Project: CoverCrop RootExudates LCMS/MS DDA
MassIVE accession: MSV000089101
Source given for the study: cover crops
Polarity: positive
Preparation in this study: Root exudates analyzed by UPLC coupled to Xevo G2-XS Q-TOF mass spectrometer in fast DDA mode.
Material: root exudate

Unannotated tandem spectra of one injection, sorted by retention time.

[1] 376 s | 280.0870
# mz abundance
121.0290 222
149.0233 999
150.0257 52
201.0443 33
202.0488 64
234.0884 32

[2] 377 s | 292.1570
# mz abundance
91.0534 787
94.0695 306
95.0509 306
109.0665 834
117.0818 999
138.0271 341
145.0660 343
146.9903 423
152.1151 423
153.0821 517
155.9842 435
161.1062 353
163.1147 329
177.0567 329
177.0912 456
178.1354 306
182.8809 400
189.0222 423
194.0800 400
203.0708 411
204.0765 376
210.0768 459
211.0560 482
229.1357 353
232.1715 505
233.1542 447
234.0806 870
235.1288 564
246.1932 376
251.0984 705
256.2227 846
264.1188 388
265.1410 552
274.1573 588
275.1618 482
277.1113 317

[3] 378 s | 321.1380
# mz abundance
81.0745 76
83.0850 40
100.1159 34
116.1076 97
123.0408 68
123.0483 85
123.0798 54
125.1036 68
125.1112 134
146.0639 42
181.0909 50
205.0830 199
205.0973 54
207.1868 62
209.0891 30
211.0691 42
218.0959 30
218.1129 36
221.1135 58
221.1314 35
240.2050 51
245.1065 40
245.1194 42
260.1074 57
261.1405 58
261.1516 29
263.1272 999
263.1577 117
263.1671 270
264.1263 41
264.1609 31
270.1024 48
279.2197 70
281.1127 74
296.0825 30
303.1528 43

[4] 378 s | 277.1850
# mz abundance
77.0412 223
79.0532 282
81.0716 323
91.0580 999
93.0668 203
93.0729 339
95.0852 226
105.0709 379
105.0765 108
107.0841 348
107.0919 109
108.0575 81
109.1015 177
111.0438 86
119.0883 123
119.0975 135
122.1088 86
123.0766 91
131.0492 109
131.0855 103
133.1027 252
135.1205 112
138.1383 136
145.1071 76
149.1372 86
151.1118 93
157.1038 97
163.1218 238
165.1344 167
165.1432 92
171.1166 75
173.1064 77
195.0996 76
201.0466 131
247.2160 97
247.2308 106

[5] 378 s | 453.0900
# mz abundance
138.1007 21
149.0236 570
171.0111 24
207.0667 319
208.0744 46
229.0498 29
247.0590 342
248.0554 21
248.0671 21
265.1085 431
266.1102 49
287.0930 70
305.1007 999
306.1041 95
395.0778 20

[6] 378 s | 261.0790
# mz abundance
77.0377 446
77.0433 308
91.0539 404
93.0620 276
107.0922 999
118.0760 329
127.0495 255
129.0805 521
130.0630 574
132.0699 414
138.0014 351
143.0874 255
144.0664 404
146.0784 287
157.1021 393
162.1176 351
173.1035 521
202.0727 542
203.1800 266
204.0945 542
205.0913 308
215.1167 500
216.0959 287
218.0931 351
218.1028 661
218.1135 478
219.0864 595
219.1080 850
232.0978 818
233.1068 701
234.0888 361
244.0647 372
246.1172 287
247.0965 266
247.1311 432
247.1405 427

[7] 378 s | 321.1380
# mz abundance
79.0548 59
112.1122 65
123.0372 179
123.0449 148
123.0789 94
125.1075 259
138.0713 65
141.1093 106
145.0776 59
159.0832 65
163.0692 73
197.1738 103
203.0994 61
205.0823 309
205.0947 73
207.1006 95
221.1269 64
235.1150 61
240.2052 302
240.2154 109
245.1189 62
260.1162 62
261.1685 77
261.1837 87
262.1115 233
263.1247 929
263.1644 999
264.1281 63
264.1649 97
264.1852 64
265.1736 71
281.1075 79
290.1147 64
303.1046 74
304.1554 67
306.0846 59

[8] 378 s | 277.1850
# mz abundance
67.0577 191
77.0408 178
79.0509 170
79.0564 281
81.0676 155
81.0725 219
87.0854 106
91.0546 983
93.0696 999
93.0745 488
95.0877 431
99.0887 104
105.0700 500
106.0775 141
107.0833 364
107.0957 113
109.0659 120
117.0689 191
119.0885 440
121.1021 471
131.0849 273
133.1006 200
143.0861 133
145.1010 184
147.1149 216
147.1263 107
149.1296 184
151.1179 155
160.1231 111
161.1302 125
163.1025 115
163.1165 123
165.1398 283
196.1428 131
201.0509 285
201.0569 138

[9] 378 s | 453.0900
# mz abundance
149.0232 527
161.0602 61
207.0649 324
208.0737 24
229.0550 39
247.0587 360
265.1064 398
266.1136 64
287.0827 43
287.0940 55
305.0997 999
306.1024 44

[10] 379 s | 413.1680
# mz abundance
64.9749 21
104.1068 39
115.1058 43
149.0289 35
196.1627 20
207.0717 27
237.0855 22
251.1258 999
252.1295 68
252.1405 35
256.0926 57
256.1040 108
257.1002 49
263.1286 20
291.1942 24
313.1712 21
313.1844 22
331.1899 48
349.1955 385
349.2080 203
350.2047 103
397.3390 35

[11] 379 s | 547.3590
# mz abundance
79.0586 319
114.0919 272
121.0254 299
145.0594 612
160.0724 530
203.1034 326
207.0599 449
208.0664 258
237.0336 358
237.0435 349
238.0393 272
259.1233 258
268.2040 279
270.2247 326
291.1083 265
336.1573 251
338.2596 265
352.2217 279
358.0941 292
369.2013 272
387.1501 999
388.1562 251
410.3259 462
410.9026 258
426.2561 285
432.3397 319
436.2372 258
459.1485 258
487.1231 319
494.1399 245
504.2447 353
512.2751 462
516.1713 313
529.1940 381
530.2490 306

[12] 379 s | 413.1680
# mz abundance
114.0887 24
114.0975 59
127.0736 21
161.1359 27
166.1100 34
195.0989 21
203.0595 24
210.1494 22
219.0685 41
221.1147 21
249.0806 32
251.1258 999
252.0952 42
252.1304 104
254.1068 23
255.0957 22
256.0981 507
257.1002 46
257.1115 66
259.1502 26
266.1283 22
279.1556 41
316.1115 23
316.1314 21
327.1595 28
331.1872 28
332.1968 26
349.1969 450
349.2171 36
350.2022 87
354.2241 28
369.1880 23
372.1909 54
398.1905 27
399.1849 41
413.1640 37

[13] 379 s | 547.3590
# mz abundance
114.0942 999
160.0753 225
190.1274 266
192.1063 214
207.0636 231
208.0654 219
217.0863 248
237.0576 387
254.1174 208
259.1770 196
301.1490 243
302.1109 254
312.0971 243
312.2376 191
322.1255 399
323.7602 514
325.1316 260
337.1349 225
339.6656 202
358.0959 404
362.2701 202
383.1818 231
387.1394 329
400.1967 248
405.1735 214
405.2449 231
426.2429 277
435.0732 202
466.1936 219
474.3211 225
489.1859 289
500.3485 300
505.2147 277
516.1767 237
530.2758 237

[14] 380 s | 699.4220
# mz abundance
369.1937 999
370.1974 147

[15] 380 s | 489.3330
# mz abundance
95.0858 57
105.0707 63
107.0844 50
109.1046 66
119.0858 91
131.0859 80
133.1008 51
145.1032 115
147.1156 47
151.1107 191
151.1182 109
171.1098 63
185.1298 58
187.1475 50
223.1305 79
288.1263 47
293.2157 54
301.2231 76
301.2553 81
303.2340 67
307.2258 55
327.2325 81
333.2449 51
341.2447 104
355.2634 150
373.2724 98
375.2549 145
417.3175 62
425.3420 74
435.3255 170
436.3304 69
453.3369 703
454.3403 187
471.3467 999
472.3444 165
472.3633 174

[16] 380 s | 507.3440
# mz abundance
81.0700 89
95.0871 103
105.0718 117
107.0850 91
119.0866 125
131.0865 145
133.1024 174
135.1162 87
145.1024 196
147.1164 112
149.1302 73
151.1119 92
157.1033 90
161.1336 109
171.1019 86
171.1164 72
173.1345 102
177.1262 111
177.1365 79
199.1480 91
277.2201 196
303.2324 144
339.2301 132
341.2491 195
355.2659 312
357.2425 198
373.2703 154
375.2510 266
393.2690 86
435.3271 128
436.3384 99
453.3361 409
471.3475 605
472.3506 212
489.3571 999
490.3617 242

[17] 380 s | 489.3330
# mz abundance
95.0877 61
107.0869 62
109.1034 56
117.0709 54
119.0835 56
131.0866 94
135.1163 72
145.1016 85
151.1125 375
171.1213 54
185.1334 62
199.1461 80
211.1528 76
223.1379 58
257.1081 55
293.2094 68
301.2234 55
301.2489 58
303.2361 104
307.2215 57
315.2353 70
333.2411 87
341.2439 106
343.2282 65
355.2681 136
373.2690 66
373.2884 60
375.2527 133
417.3174 82
425.3480 84
435.3275 247
436.3315 122
453.3380 562
454.3393 242
471.3466 999
472.3495 288

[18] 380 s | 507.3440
# mz abundance
81.0711 95
95.0859 107
105.0702 128
107.0903 66
119.0881 116
131.0856 134
133.1005 153
145.1028 128
149.1345 70
161.1322 80
171.1121 93
177.1250 74
211.1516 67
223.1484 72
277.2166 70
319.2295 80
321.2389 106
339.2340 169
341.2465 76
347.2599 87
355.2646 171
357.2404 114
357.2568 80
359.2587 84
373.2733 219
375.2574 200
376.2556 78
425.3400 119
435.3294 118
443.3472 81
453.3346 509
454.3447 138
471.3485 605
472.3473 130
489.3580 999
490.3728 145

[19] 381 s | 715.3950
# mz abundance
267.0675 999
268.0724 127
349.1463 104
350.1520 33
367.1561 219
368.1586 58
385.1667 808
386.1717 161
387.1681 127

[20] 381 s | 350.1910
# mz abundance
83.0873 55
93.0700 63
95.0834 24
110.9797 23
132.0535 24
147.1160 25
157.1043 34
165.1259 24
166.1207 26
167.0471 25
173.0840 36
174.0895 37
181.0530 49
186.0520 74
186.0616 120
195.0674 83
211.0638 38
214.0895 33
221.0840 24
223.1008 226
223.1137 41
224.1005 28
233.0907 40
237.0804 107
245.1087 210
245.1179 73
251.0947 955
252.1002 38
253.1097 39
263.1291 30
287.0768 24
291.1641 29
302.1079 40
333.1761 999
334.1682 43
334.1797 113

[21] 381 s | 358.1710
# mz abundance
107.0490 77
121.0287 999
121.0645 150
122.0318 38
123.0411 60
123.0474 42
135.0815 621
137.0575 88
165.0546 282
165.0614 71
171.0794 159
173.0975 148
174.0953 38
182.0782 64
182.0876 37
185.0960 58
187.1129 241
188.1104 45
188.1220 55
195.0803 37
199.0740 47
213.0906 671
214.0945 49
215.0982 38
215.1099 137
217.0793 37
217.0890 91
230.1132 54
231.1001 100
240.1063 41
241.0846 266
241.0987 55
259.0975 448
260.0974 74
276.1342 38
317.1945 101

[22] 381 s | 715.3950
# mz abundance
266.0622 21
267.0676 999
268.0621 37
268.0742 59
349.1452 112
350.1519 38
367.1560 223
368.1600 52
385.1674 805
386.1704 190
387.1630 91
387.1779 85
478.2113 23
479.2058 43

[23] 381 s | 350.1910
# mz abundance
55.0557 68
105.0697 59
113.1135 72
121.0986 64
123.0838 54
144.0822 59
147.1153 55
159.0743 49
162.0914 72
172.0738 97
173.0780 98
174.0885 86
174.0952 126
174.1044 67
182.0542 51
186.0560 270
197.0521 68
200.0751 76
204.9844 81
211.0711 60
213.1145 100
221.0841 107
223.0992 250
223.1094 116
237.0845 59
245.1082 122
251.0949 999
251.1069 463
252.1009 72
270.1183 79
295.1722 166
315.1562 70
333.1733 906
333.2024 91
334.1736 128
334.1858 74

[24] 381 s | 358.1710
# mz abundance
83.0905 75
93.0698 50
93.0765 39
107.0488 59
121.0289 999
122.0332 98
123.0438 93
135.0794 582
135.0893 163
136.0889 50
137.0628 50
161.0565 38
165.0502 117
165.0596 130
171.0831 106
172.0860 74
173.0966 181
182.0815 71
185.0989 51
187.1076 192
187.1183 194
189.0900 46
195.0834 43
213.0918 688
214.0954 85
215.1071 222
215.1196 39
217.0876 108
230.1171 122
231.0989 106
237.0943 54
241.0863 325
242.0954 55
259.0983 461
260.0986 49
317.1450 56

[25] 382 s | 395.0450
# mz abundance
86.1028 22
119.0487 27
119.0909 31
127.0110 47
149.0238 999
150.0279 82
160.0827 24
171.0049 205
201.1031 22
207.0668 248
220.1838 22
229.0472 256
231.1042 22
233.1254 27
235.1528 27
236.1380 31
237.1281 23
244.0421 24
249.1063 24
258.1261 23
267.1280 24
268.1260 24
269.0949 29
280.0782 22
294.0280 22
297.1522 23
312.2092 37
313.1567 27
317.2252 21
318.1932 38
318.2009 23
331.1556 24
336.1531 27
336.2141 22
339.0674 22
354.1701 25

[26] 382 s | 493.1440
# mz abundance
189.0577 41
207.0650 157
229.0681 94
265.1060 999
266.1117 67
269.0977 23

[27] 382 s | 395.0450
# mz abundance
91.0582 40
96.0836 44
97.0727 59
112.1095 38
124.0783 47
149.0236 999
150.0252 60
154.0669 51
170.9978 78
171.0074 218
171.0146 105
171.1136 42
189.0650 44
195.1579 68
207.0629 238
207.0730 274
208.0706 67
208.0823 48
210.1391 43
213.1245 40
216.1123 40
219.0666 44
229.0504 342
230.0540 60
233.8405 55
239.1771 42
240.1101 43
250.0587 40
268.1367 40
291.1515 41
305.0882 72
317.1246 57
318.2025 45
332.1343 38
337.0287 47
353.2400 40

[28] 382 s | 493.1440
# mz abundance
149.0224 32
189.0546 31
207.0608 47
207.0685 101
229.0646 49
229.0777 22
265.1058 999
266.1116 77
269.0984 39
352.9989 21
435.1302 26

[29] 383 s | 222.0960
# mz abundance
165.0661 28
165.0750 50
166.0764 36
191.0717 47
206.0959 168
207.1044 999
208.1078 107
208.1183 44
220.1138 33

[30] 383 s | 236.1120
# mz abundance
165.0707 28
206.0960 77
220.1090 89
221.1201 999
222.1217 104
